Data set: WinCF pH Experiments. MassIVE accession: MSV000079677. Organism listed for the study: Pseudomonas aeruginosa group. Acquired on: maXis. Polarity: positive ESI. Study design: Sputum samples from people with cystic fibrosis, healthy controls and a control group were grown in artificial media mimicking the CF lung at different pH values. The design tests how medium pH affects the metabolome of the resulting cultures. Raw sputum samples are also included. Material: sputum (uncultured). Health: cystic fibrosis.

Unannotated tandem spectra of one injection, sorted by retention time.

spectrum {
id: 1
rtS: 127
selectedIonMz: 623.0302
m/z               RelativeIntensity
217.0878          15
261.0979          21
354.8972          19
357.1367          20
389.1293          11
391.0845          17
412.4626          10
418.0240          16
444.7826          13
445.0887          11
456.1990          14
457.2185          11
474.1746          13
484.6505          11
504.2390          12
526.2429          14
534.2020          13
562.3925          10
581.6796          17
615.5449          13
619.2343          12
623.0297          100
}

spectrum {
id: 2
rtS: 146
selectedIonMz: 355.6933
m/z               RelativeIntensity
110.0710          100
112.0826          14
127.0882          14
129.1007          27
140.0697          11
145.1007          10
180.1098          16
181.0946          12
186.0888          12
187.1032          16
209.0985          33
215.1369          23
218.1025          12
229.1169          12
229.1539          17
239.1126          16
240.1373          21
267.1107          21
293.1833          10
295.1334          15
309.6781          10
337.1954          15
}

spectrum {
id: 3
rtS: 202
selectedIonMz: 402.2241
m/z               RelativeIntensity
110.0715          18
120.0798          64
129.1015          59
132.1009          22
136.0753          23
141.1005          16
143.1170          31
171.1149          16
173.1282          100
185.1643          61
186.1650          28
189.1201          26
197.1289          27
199.1786          35
205.1133          17
213.1587          36
229.1510          16
251.1464          16
254.1611          21
302.1497          19
314.1723          24
353.2249          17
}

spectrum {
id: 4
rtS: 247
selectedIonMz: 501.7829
m/z               RelativeIntensity
129.1048          16
132.1022          21
141.1012          17
158.0984          15
159.0928          91
159.1110          100
187.1068          53
203.1373          68
204.1509          16
215.1400          18
227.1717          21
229.1513          26
258.1399          22
272.1740          16
297.1571          36
315.1660          47
373.1847          45
400.2457          15
410.2369          24
428.2454          27
486.2715          30
487.2837          17
}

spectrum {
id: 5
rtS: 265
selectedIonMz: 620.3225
m/z               RelativeIntensity
120.0822          74
159.0921          100
171.1121          45
180.0829          44
182.8543          44
199.1802          39
207.1117          65
213.8461          39
214.1152          69
235.1085          75
236.1782          39
237.1170          63
259.1039          41
263.1028          42
282.1456          39
302.1578          40
306.1548          40
388.1614          39
390.7465          49
503.7886          39
564.3096          40
620.3230          46
}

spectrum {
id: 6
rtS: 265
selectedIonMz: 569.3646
m/z               RelativeIntensity
129.1008          11
166.0832          7
201.1222          23
214.1515          8
228.1659          7
229.1183          34
229.1528          100
230.1544          11
242.1479          13
243.1373          6
309.2267          7
328.2186          6
342.2017          7
343.2072          7
402.1528          6
405.7590          9
440.3220          10
455.3031          8
456.3194          7
470.2625          10
470.2972          7
555.3843          15
}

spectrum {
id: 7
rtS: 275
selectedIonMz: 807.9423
m/z               RelativeIntensity
185.1760          15
225.1003          12
229.1548          100
263.1416          12
277.1133          12
293.1117          16
300.1641          13
312.1243          14
319.1235          15
328.6785          12
339.2783          13
374.2680          14
386.1786          12
445.0637          12
456.1227          16
556.2910          13
568.2249          14
644.3399          12
688.3594          15
699.4495          13
723.7555          13
792.3457          12
}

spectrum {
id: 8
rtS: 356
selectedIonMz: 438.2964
m/z               RelativeIntensity
98.9854           7
115.0728          7
123.1151          8
129.1442          8
133.0886          10
140.0663          7
155.0060          8
155.0783          7
173.1277          8
216.9790          7
238.1155          7
246.9907          9
253.1863          7
261.1135          7
266.2805          100
267.2898          20
284.2914          24
285.2958          9
303.1290          7
339.2849          9
383.2956          9
419.1743          9
}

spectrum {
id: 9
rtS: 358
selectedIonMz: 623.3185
m/z               RelativeIntensity
98.9861           24
107.0862          22
136.0749          22
155.0121          49
173.0212          26
184.0723          64
203.0505          34
261.0322          38
283.0172          55
289.2076          24
335.0750          25
339.2884          100
345.2723          22
363.2861          90
364.2922          64
365.2971          35
367.3320          28
443.2512          23
475.2240          31
481.2148          23
540.0048          25
541.0374          22
}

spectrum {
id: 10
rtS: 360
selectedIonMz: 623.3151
m/z               RelativeIntensity
95.0847           39
102.0698          57
104.1057          43
108.8666          62
136.0800          43
175.1467          61
184.0760          55
203.0901          43
240.0983          41
261.2170          39
283.0144          71
290.2543          42
339.2854          91
363.2879          100
364.2917          45
409.4000          39
475.2084          88
493.2071          43
540.0070          47
558.1389          41
598.1275          42
602.2522          43
}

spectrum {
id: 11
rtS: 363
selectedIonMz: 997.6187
m/z               RelativeIntensity
104.1077          4
184.0713          28
185.0752          5
460.2757          5
478.2889          4
482.3076          6
496.3366          45
497.3412          13
502.3186          4
518.3224          15
520.3375          100
520.4008          7
521.3403          28
522.3531          30
523.3591          11
542.3231          5
544.3296          7
}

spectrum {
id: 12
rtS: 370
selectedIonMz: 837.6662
m/z               RelativeIntensity
138.0529          5
184.0735          30
185.0676          6
339.2725          5
504.3486          4
518.3200          6
520.3364          8
521.3602          5
522.3568          100
522.9462          5
523.3593          23
523.4120          4
544.3331          11
}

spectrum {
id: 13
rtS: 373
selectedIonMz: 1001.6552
m/z               RelativeIntensity
184.0706          14
216.0600          7
339.2901          30
340.2897          12
462.2936          5
462.3554          5
480.3079          72
480.5263          5
481.3135          26
482.3532          32
496.3371          20
497.3419          6
498.3552          8
518.3270          8
520.3474          9
522.3537          100
523.3554          27
524.2934          10
524.3588          9
534.2987          5
544.4409          7
546.2808          5
}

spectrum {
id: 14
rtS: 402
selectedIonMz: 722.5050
m/z               RelativeIntensity
121.1035          5
127.1487          4
133.0853          7
177.1105          6
184.0175          5
184.0723          100
185.0755          11
203.1738          4
211.1316          6
269.2201          4
291.2310          9
361.2723          37
362.2742          7
364.2575          9
542.4988          5
666.4732          6
722.5113          5
}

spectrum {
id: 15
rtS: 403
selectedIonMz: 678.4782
m/z               RelativeIntensity
104.1077          7
133.0856          13
165.0893          8
177.1110          5
184.0445          4
184.0717          100
185.0749          10
247.2041          9
291.2297          9
297.1687          6
301.1424          5
302.1459          6
401.2656          10
495.9316          4
504.2975          5
662.4845          5
}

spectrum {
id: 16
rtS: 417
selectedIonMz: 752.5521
m/z               RelativeIntensity
109.0999          17
119.0883          12
137.0947          12
146.9802          16
183.1151          12
184.0734          95
185.1353          17
269.2261          13
337.2684          20
339.0731          14
361.2708          100
362.2694          33
363.2854          14
364.2515          13
387.2897          36
390.2737          30
392.2865          20
401.2622          20
609.5245          26
611.5354          12
612.5383          12
613.5529          15
}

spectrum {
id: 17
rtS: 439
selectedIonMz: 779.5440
m/z               RelativeIntensity
155.0095          4
184.0729          100
185.0745          5
186.0741          5
227.1929          4
307.3090          5
337.2713          5
361.2738          12
362.2722          4
377.2653          8
387.2847          6
390.3025          7
401.2660          17
413.2992          4
427.2854          5
591.5657          4
637.5444          4
639.5660          5
}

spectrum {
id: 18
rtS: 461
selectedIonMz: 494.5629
m/z               RelativeIntensity
119.0514          9
122.1006          9
124.0879          9
133.0865          7
138.0576          8
140.0657          22
141.8174          8
148.0847          7
166.0409          7
177.1077          7
184.0729          25
195.1193          8
250.1391          7
254.2505          7
270.3115          10
322.3462          45
323.3491          14
340.3547          35
389.2547          7
415.3013          10
491.4129          7
494.5648          100
}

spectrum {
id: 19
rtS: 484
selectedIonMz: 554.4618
m/z               RelativeIntensity
133.0850          100
135.0058          14
140.1370          14
155.1787          14
177.1131          25
189.1680          15
212.1374          13
220.8970          17
234.2241          15
269.2481          19
271.3167          14
283.1736          39
286.3065          18
287.3109          14
312.2892          14
322.3592          13
336.3660          13
337.3719          17
364.3702          14
419.1748          14
439.4066          27
462.0980          13
}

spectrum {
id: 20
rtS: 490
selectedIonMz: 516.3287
m/z               RelativeIntensity
140.1041          12
158.1557          14
175.1240          13
193.1530          12
202.1215          33
204.1255          13
220.1323          27
245.2634          15
248.1251          40
266.1389          76
268.1452          24
287.3008          12
297.1718          17
344.1852          14
365.2929          15
386.3595          17
401.3240          13
404.2053          23
409.4725          13
456.2999          35
472.4059          14
516.3248          100
}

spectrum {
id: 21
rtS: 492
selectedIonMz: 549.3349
m/z               RelativeIntensity
151.0758          14
175.1340          19
179.0648          15
225.0721          34
225.1023          15
227.0751          14
254.2435          14
258.1250          14
282.2650          14
297.1847          15
298.3079          14
304.1920          14
331.2115          15
377.1912          15
378.3966          14
419.1981          17
435.2524          17
437.2143          34
438.2086          22
489.3158          64
490.3130          41
549.3369          100
}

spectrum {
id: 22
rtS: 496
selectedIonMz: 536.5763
m/z               RelativeIntensity
121.1056          14
166.0642          11
179.1161          17
181.1544          11
236.1694          11
266.1653          12
270.2746          18
281.2552          13
282.3130          12
284.0825          12
284.2936          16
286.3026          20
288.1644          15
317.2587          13
324.2683          11
379.3763          14
401.3365          12
425.2202          13
477.1795          12
520.5834          14
524.2573          13
536.5754          100
}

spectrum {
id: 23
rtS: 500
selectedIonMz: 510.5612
m/z               RelativeIntensity
98.0657           7
99.0543           8
123.0427          8
125.0929          7
144.0991          7
163.1164          7
173.0969          8
184.0743          16
226.1546          7
240.2652          10
254.2829          10
282.3156          15
282.9012          7
283.3140          10
286.3069          15
287.3159          9
338.3714          7
354.2843          7
464.5121          9
492.5440          20
508.5753          9
510.5603          100
}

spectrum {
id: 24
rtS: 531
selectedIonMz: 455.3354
m/z               RelativeIntensity
121.1056          12
125.0595          10
136.1099          12
152.1520          11
153.0545          100
165.1587          10
166.0924          10
168.1069          11
169.0670          10
171.0648          17
183.0992          9
184.1389          9
189.0139          9
226.2537          38
230.2431          9
246.1143          11
254.2808          14
282.3244          15
294.3213          10
301.1389          21
302.1390          13
436.4890          29
}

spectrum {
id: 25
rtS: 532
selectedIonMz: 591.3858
m/z               RelativeIntensity
118.0840          10
138.0506          9
164.0720          9
203.1384          8
208.0634          8
226.8721          9
237.0680          7
251.1602          7
269.2448          8
269.2840          8
311.2959          8
314.2524          10
360.2650          10
371.2397          10
407.2471          8
455.9654          8
479.2585          24
480.5587          8
482.2727          8
575.4210          9
583.7044          7
591.3835          100
}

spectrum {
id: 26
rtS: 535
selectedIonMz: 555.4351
m/z               RelativeIntensity
136.0450          12
157.0829          11
163.1130          20
188.1091          13
208.1317          42
216.0993          13
218.1186          12
234.1146          44
236.1277          61
237.1302          16
239.0872          19
252.1215          31
253.1231          11
254.1371          100
255.1381          26
269.2486          16
272.1491          15
286.3074          12
303.1543          17
389.3143          12
391.2869          16
498.3656          14
}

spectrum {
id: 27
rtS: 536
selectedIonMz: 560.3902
m/z               RelativeIntensity
81.8806           13
115.0752          13
117.0926          12
132.1046          12
179.0708          18
209.1459          14
236.1301          13
236.1845          14
239.0915          27
241.1006          12
242.1233          14
252.1194          13
254.1401          43
254.2413          19
274.1082          12
284.2968          12
388.2445          50
498.3458          20
500.3663          40
501.3726          23
558.3741          18
560.3922          100
}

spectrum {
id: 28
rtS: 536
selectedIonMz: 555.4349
m/z               RelativeIntensity
138.1279          9
139.1084          9
143.0416          10
161.0764          10
164.1129          10
166.0957          11
180.1417          12
181.1218          10
190.1204          18
191.1168          9
191.1884          12
197.0806          9
208.1309          24
234.1104          13
236.1265          60
237.1300          20
239.0954          13
252.1221          13
253.1251          12
254.1359          100
255.1403          20
391.3010          10
}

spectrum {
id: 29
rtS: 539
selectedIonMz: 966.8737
m/z               RelativeIntensity
157.1027          4
168.0707          5
186.1375          6
259.1710          7
349.2547          4
473.3211          22
474.3206          8
490.3123          4
493.3099          6
494.5645          100
495.2992          41
495.5667          42
496.3085          15
496.5709          9
573.4092          4
579.3668          4
777.4548          5
}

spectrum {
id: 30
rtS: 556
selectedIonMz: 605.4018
m/z               RelativeIntensity
133.0980          14
179.0655          17
184.0694          13
207.0632          14
207.0927          11
225.0751          53
226.0820          14
276.1602          13
277.1579          13
284.2919          17
293.2002          11
304.1552          20
322.1647          75
323.1664          33
324.1715          13
388.2886          11
433.2339          10
434.2915          17
493.2758          15
494.2817          13
545.3794          31
605.4008          100
}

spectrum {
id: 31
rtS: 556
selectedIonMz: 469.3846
m/z               RelativeIntensity
107.0801          8
109.1024          9
124.0877          8
135.1145          10
148.0171          9
161.1294          9
165.1662          8
166.0820          9
169.1573          9
184.0660          8
226.2460          17
239.2369          8
241.2673          8
254.2781          15
284.2982          8
340.3575          9
341.3502          8
377.6714          8
450.4931          12
451.5051          16
467.3648          8
469.3859          100
}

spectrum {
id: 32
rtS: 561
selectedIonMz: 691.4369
m/z               RelativeIntensity
125.0064          9
156.0950          7
181.0897          7
184.0707          100
200.1434          7
215.0743          7
215.1384          8
229.0898          7
233.0733          9
251.0904          40
269.0990          13
271.1024          7
309.2823          10
320.1466          21
325.1676          19
352.3523          9
579.3098          10
631.4051          9
633.4569          7
688.4749          18
689.4730          14
691.4348          76
}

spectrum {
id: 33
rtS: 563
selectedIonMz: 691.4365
m/z               RelativeIntensity
118.0945          9
132.1065          7
184.0717          88
185.0736          11
233.0776          11
251.0917          22
252.0942          9
253.0945          8
269.0999          14
270.1112          11
281.2776          8
320.1436          16
325.1669          11
325.2083          8
327.1662          14
352.3519          18
551.5145          15
628.4525          8
631.4177          23
688.4709          30
689.4706          10
691.4364          100
}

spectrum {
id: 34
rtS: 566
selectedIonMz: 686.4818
m/z               RelativeIntensity
123.8866          14
175.1318          13
177.1149          11
184.0699          34
205.0826          16
212.1497          11
223.0909          18
225.0771          18
233.0794          29
234.0972          11
251.0910          64
252.0907          25
269.1020          100
270.1069          13
307.1584          12
308.1501          59
309.1559          28
325.1659          39
326.1658          18
386.2930          11
437.2852          16
630.4559          12
}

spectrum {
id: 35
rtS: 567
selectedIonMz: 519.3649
m/z               RelativeIntensity
109.0640          11
137.1323          13
182.0465          10
199.0712          11
239.0528          15
251.1387          10
255.2409          14
256.2614          11
270.3184          22
279.1458          14
280.8688          11
295.1224          11
307.2210          10
388.4442          12
398.4430          10
407.2396          42
408.2432          17
471.4179          10
480.5618          11
494.4414          14
507.1992          11
519.3655          100
}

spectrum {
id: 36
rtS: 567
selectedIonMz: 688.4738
m/z               RelativeIntensity
117.0955          15
173.1492          15
175.0902          13
184.0722          99
185.0735          28
206.1415          14
217.0911          15
222.1341          13
223.0920          20
233.0761          14
244.1320          14
251.0904          100
269.1013          56
293.0965          13
310.1648          19
311.1072          26
312.1036          14
325.1599          23
350.2625          13
628.4491          18
686.4524          29
688.4736          52
}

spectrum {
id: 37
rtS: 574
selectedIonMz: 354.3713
m/z               RelativeIntensity
102.0895          36
117.1053          14
124.9992          29
135.0796          13
143.0105          12
143.1223          14
184.0704          100
184.9675          16
186.2121          12
204.1111          16
210.2135          13
236.2483          15
240.2738          18
254.2726          13
256.1429          10
256.2670          19
264.2682          23
265.2693          21
267.1320          16
272.1554          22
313.3191          11
352.3741          10
}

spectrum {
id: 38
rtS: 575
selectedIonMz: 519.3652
m/z               RelativeIntensity
107.0844          3
165.0907          3
166.0439          3
182.0512          3
200.0592          4
200.1104          3
215.1421          3
268.3019          4
270.3102          3
295.1114          6
312.2725          3
373.1927          4
384.3456          3
402.4129          3
404.0494          3
407.2411          27
407.2935          3
408.2453          15
460.2807          3
463.2962          5
509.9474          3
519.3665          100
}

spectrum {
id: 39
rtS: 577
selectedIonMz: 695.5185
m/z               RelativeIntensity
117.1098          8
184.0731          13
186.1214          7
189.1355          5
195.0336          6
249.1453          5
256.1312          13
258.1468          6
265.1512          6
276.1548          10
302.1357          27
303.1455          5
320.1473          100
321.1522          17
335.2644          5
338.1548          10
339.1633          8
376.2091          11
394.2241          6
451.1613          6
454.7784          6
465.4120          5
}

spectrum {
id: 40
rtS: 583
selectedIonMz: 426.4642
m/z               RelativeIntensity
107.0471          13
128.1028          14
133.0886          13
137.0923          11
149.1290          14
163.1078          13
165.0949          14
174.1913          10
177.0885          10
198.2200          11
202.2241          11
219.1248          10
226.2572          11
233.1543          15
256.3003          20
270.3122          13
296.1342          10
392.3667          11
397.0979          12
409.4681          10
424.4870          100
426.4657          38
}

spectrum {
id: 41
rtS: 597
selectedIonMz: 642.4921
m/z               RelativeIntensity
58.0576           6
124.0920          6
163.0759          7
175.1327          11
181.0486          52
182.0473          7
207.0637          12
209.0814          16
210.0819          11
211.0580          13
213.0768          7
225.0734          17
229.0721          14
235.0590          18
253.0684          100
254.0728          24
255.0712          7
264.2671          13
282.2755          6
309.1299          34
463.2928          7
510.5550          9
}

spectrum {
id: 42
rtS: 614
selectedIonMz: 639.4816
m/z               RelativeIntensity
53.9251           7
59.8892           7
124.0876          6
151.0743          7
156.0704          7
165.0947          7
172.1408          8
179.0693          15
182.1240          9
191.1362          6
197.0777          12
207.0633          29
225.0746          100
226.0776          17
227.0838          8
243.0842          11
264.1227          15
309.0905          7
314.1997          6
337.2260          10
355.2003          7
426.3356          7
}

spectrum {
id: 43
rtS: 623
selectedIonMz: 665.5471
m/z               RelativeIntensity
121.0663          5
147.1167          6
157.0855          5
177.1557          5
178.1273          5
202.1194          9
204.1373          35
205.1368          8
248.1251          9
250.1433          6
262.2496          5
266.1362          11
276.1222          100
277.1222          26
279.2688          6
294.1288          31
295.2635          5
438.5023          6
439.4963          6
482.5350          7
662.7512          11
663.7552          11
}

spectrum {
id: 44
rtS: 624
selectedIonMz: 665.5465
m/z               RelativeIntensity
111.9308          6
112.0865          5
121.0622          16
184.0780          6
202.1200          5
204.1375          32
205.1405          8
213.1005          5
249.1930          5
250.1447          5
256.2599          5
257.2715          5
266.2308          5
276.1219          100
277.1288          15
278.1317          10
294.1331          19
438.5027          5
483.5370          6
536.4351          5
662.7375          5
663.7589          7
}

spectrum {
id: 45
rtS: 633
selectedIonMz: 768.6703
m/z               RelativeIntensity
101.0785          4
145.1282          4
164.0307          7
182.0471          4
184.0984          100
185.0978          6
195.1691          4
325.1326          5
330.3221          5
330.3487          4
337.2857          5
339.1832          4
341.3503          12
367.2773          4
437.2755          4
627.6259          34
628.6203          9
697.5809          4
}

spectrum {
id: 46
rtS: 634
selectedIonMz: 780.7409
m/z               RelativeIntensity
121.1273          9
131.1183          10
133.0213          7
135.1530          7
147.0110          14
184.1162          100
185.1179          8
203.2247          9
269.2892          8
337.3587          9
339.3576          7
358.1828          8
361.3596          25
385.3604          15
387.3799          12
387.4184          10
389.4017          8
415.4149          8
519.4789          8
600.6383          7
642.8765          9
725.8837          8
}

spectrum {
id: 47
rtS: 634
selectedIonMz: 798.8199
m/z               RelativeIntensity
121.1251          7
164.0453          30
184.1153          100
186.1267          11
196.0464          8
208.0663          9
268.1641          13
295.1339          7
311.3829          7
313.3575          8
321.2080          7
352.3001          7
427.3594          7
440.2988          8
504.3339          7
524.5889          8
628.6859          7
669.6993          8
756.7673          7
757.7065          12
795.8027          8
796.8146          13
}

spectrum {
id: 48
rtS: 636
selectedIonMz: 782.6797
m/z               RelativeIntensity
115.9846          9
135.1383          8
184.1003          100
184.1541          8
201.1944          8
279.1320          5
337.3174          16
337.3958          6
338.3295          8
339.3338          5
340.3380          7
354.2144          8
361.3209          14
363.3340          6
389.3607          6
390.3612          7
393.3529          6
447.4199          6
599.6093          6
639.6635          7
721.5889          6
782.6794          10
}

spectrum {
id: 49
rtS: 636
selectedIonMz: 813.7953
m/z               RelativeIntensity
104.1210          5
147.0023          7
162.0190          7
184.0997          100
185.1006          7
208.0264          15
270.2661          5
310.3169          8
337.3739          8
341.3448          4
469.3199          4
538.6666          6
604.6336          7
605.6263          6
698.5713          5
709.8286          7
724.6020          6
755.6430          5
756.6520          6
809.6805          7
810.7054          5
811.7545          6
}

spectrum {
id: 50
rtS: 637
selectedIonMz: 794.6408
m/z               RelativeIntensity
97.1083           7
135.1189          7
147.0419          7
164.0089          7
184.0831          100
185.0829          11
201.1365          6
226.1597          6
323.1252          10
338.1430          7
397.2096          7
493.4716          6
523.5190          7
605.5731          9
606.5674          9
731.5888          6
732.6238          6
735.5558          11
737.4952          6
790.5874          6
791.5992          6
794.6381          7
}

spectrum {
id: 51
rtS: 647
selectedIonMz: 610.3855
m/z               RelativeIntensity
147.1137          14
149.0943          17
167.1119          9
221.1554          29
239.1727          40
267.0852          17
281.1429          16
285.1020          26
286.1076          13
299.1601          40
301.1587          10
355.1874          100
356.1853          32
357.1870          16
373.2055          10
401.1195          14
415.1728          16
419.1337          13
420.1319          8
494.6940          9
520.7538          8
608.8714          9
}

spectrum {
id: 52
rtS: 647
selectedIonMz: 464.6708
m/z               RelativeIntensity
96.1213           5
124.1318          8
125.1253          6
133.1421          7
165.1417          7
169.1901          8
184.1755          7
188.1166          7
190.0275          7
204.1961          6
213.0950          6
223.1864          6
249.1900          5
249.2246          7
265.2260          6
305.3004          5
345.2762          6
396.1768          8
406.3357          6
418.4189          6
419.4077          6
464.6710          100
}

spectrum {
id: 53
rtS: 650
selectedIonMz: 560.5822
m/z               RelativeIntensity
110.0890          4
121.0882          5
123.0604          4
141.1453          5
207.1286          4
215.1555          3
271.0192          4
284.3346          9
286.3511          4
290.2142          4
298.3439          4
324.0719          5
377.2242          3
379.2525          4
431.7466          6
487.4386          3
513.5915          4
514.5020          4
515.6163          4
520.6027          4
522.6549          4
560.5834          100
}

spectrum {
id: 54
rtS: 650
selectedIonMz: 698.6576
m/z               RelativeIntensity
161.0844          7
181.0762          16
207.0932          9
209.1092          15
235.0921          13
253.1062          100
254.1098          13
271.1170          6
309.1773          19
310.1783          5
311.1857          5
327.1906          9
}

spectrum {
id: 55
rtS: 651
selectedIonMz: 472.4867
m/z               RelativeIntensity
109.1015          7
111.1205          6
132.0981          6
135.0801          8
161.1096          7
163.1445          6
165.1590          6
198.2226          6
207.1075          6
224.2011          8
255.2825          7
329.3140          7
389.3423          6
398.6815          7
414.4160          8
425.4526          7
426.4639          6
451.5337          8
470.3943          7
470.4309          6
470.8878          6
472.4881          100
}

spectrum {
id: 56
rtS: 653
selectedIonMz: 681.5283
m/z               RelativeIntensity
121.8526          15
135.0475          16
140.0619          13
144.1206          14
163.0740          20
181.0520          40
181.0847          18
187.1233          13
209.0820          38
210.0809          14
219.2341          13
230.1686          14
235.0595          18
253.0706          100
295.1470          13
309.1352          13
327.1511          16
387.3202          15
424.4504          19
438.5020          14
439.5033          16
679.4653          13
}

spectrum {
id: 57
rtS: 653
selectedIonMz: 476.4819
m/z               RelativeIntensity
133.0866          16
135.1145          10
137.1321          15
210.1591          12
227.2557          10
237.1430          10
243.2846          10
249.1421          9
267.1227          13
271.3170          11
280.2725          10
321.3076          11
358.1105          10
367.8698          13
369.3276          10
405.3324          10
458.4268          9
471.2362          14
473.4860          18
474.3555          14
474.4927          16
476.4834          100
}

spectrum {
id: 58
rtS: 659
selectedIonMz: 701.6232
m/z               RelativeIntensity
90.8906           6
99.0192           6
125.0398          4
163.0469          8
184.1290          100
185.1299          5
186.1755          5
211.2016          4
235.9696          5
253.1444          6
339.3905          16
390.3908          4
479.4124          4
561.6841          5
562.6814          7
607.6059          7
685.6444          8
685.7350          7
686.6558          7
701.6218          25
}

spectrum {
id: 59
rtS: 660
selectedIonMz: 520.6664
m/z               RelativeIntensity
107.1232          87
111.1102          64
113.1268          83
135.1571          81
139.1486          75
177.1673          86
197.8462          100
258.0324          60
264.2326          75
266.9899          57
289.2625          78
300.3111          53
382.1932          65
433.0479          64
448.4316          58
464.6606          84
482.6696          52
504.6615          60
506.7315          60
517.6648          74
518.4929          74
518.6778          78
}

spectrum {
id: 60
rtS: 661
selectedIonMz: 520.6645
m/z               RelativeIntensity
95.1136           80
124.1540          93
180.2336          59
238.1299          97
264.8365          70
264.9109          69
265.3253          66
268.0948          85
279.9115          59
280.9636          59
300.1483          85
322.2680          100
328.2629          61
361.3715          84
381.8695          75
419.7053          69
478.6887          77
517.5502          87
517.7130          69
518.5320          74
518.6857          69
520.6575          56
}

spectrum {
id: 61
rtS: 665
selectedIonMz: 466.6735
m/z               RelativeIntensity
97.1287           1
111.1474          2
124.1272          2
132.0461          2
174.0813          2
182.1493          2
259.1469          1
326.3380          2
353.3583          1
371.9037          1
375.3507          1
411.3038          2
415.6577          2
419.3502          2
428.8238          1
437.5337          2
446.6756          2
448.1684          1
464.5699          1
464.6605          12
466.6745          100
}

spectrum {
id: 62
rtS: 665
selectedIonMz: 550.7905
m/z               RelativeIntensity
121.0720          5
125.1215          6
130.1614          6
149.0673          6
234.2309          6
237.1793          7
269.2837          6
283.3422          7
284.3421          7
306.8633          5
309.2570          6
464.6609          6
466.6591          6
482.6672          6
492.6982          11
494.6927          6
495.7265          8
510.7177          6
530.6843          6
534.7166          13
548.7376          10
550.7921          100
}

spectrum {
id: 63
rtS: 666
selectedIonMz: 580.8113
m/z               RelativeIntensity
111.1474          22
133.1220          24
175.1663          24
240.1739          24
280.8664          26
301.2302          23
312.9037          27
446.5369          22
492.6942          100
493.6972          40
494.7013          34
495.7132          25
510.7182          35
511.7111          38
520.7397          39
521.7427          28
524.6884          26
525.6994          26
547.8114          22
561.8032          25
578.8302          32
580.8122          60
}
